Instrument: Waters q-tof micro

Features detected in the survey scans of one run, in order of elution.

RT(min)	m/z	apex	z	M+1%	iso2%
9.59	1020.985	2.7e3	1	66	-
9.59	1021.982	1.6e3	-	-	-
9.59	863.839	1.5e3	-	-	-
9.60	369.351	1.1e4	1	36	-
9.60	721.507	3.9e3	-	-	-
9.60	1087.035	2.6e3	1	91	50
9.60	966.902	1.6e3	-	-	-
9.60	339.349	1.4e3	-	-	-
9.61	836.824	2.1e3	1	47	-
9.61	1061.024	1.4e3	1	92	51
9.62	722.514	2.2e3	-	-	-
9.62	181.034	1.3e3	-	-	-
9.63	430.913	1.6e3	-	-	-
9.64	1148.997	1.9e3	1	50	-
9.65	1132.026	3.4e3	1	77	38
9.65	1127.068	7.2e3	1	85	39
9.65	1147.992	3.2e3	-	-	-
9.65	1153.080	1.5e3	1	112	43
9.67	1142.085	1.8e3	1	82	20
9.67	1106.010	5.9e3	1	93	31
9.67	1121.979	5.6e3	1	71	-
9.67	978.981	1.6e3	1	44	16
9.68	1142.072	1.7e3	-	-	-
9.69	301.142	1.7e3	-	-	-
9.69	1075.038	7.1e3	1	74	-
9.69	1079.991	3.9e3	1	57	30
9.69	1095.968	3.1e3	1	61	27
9.71	326.377	1.6e3	-	-	-
9.76	890.873	1.8e3	-	-	-
9.76	301.139	1.6e3	-	-	-
9.76	338.342	4.3e3	-	-	-
9.76	890.863	1.8e3	-	-	-
9.77	370.354	3.1e3	-	-	-
9.77	886.783	1.4e3	-	-	-
9.77	864.855	3.6e3	1	68	29
9.77	181.035	1.7e3	-	-	-
9.77	1033.023	1.6e3	1	96	-
9.78	722.508	2.4e3	-	-	-
9.79	239.149	1.4e3	-	-	-
9.79	1155.096	2.0e3	-	-	-
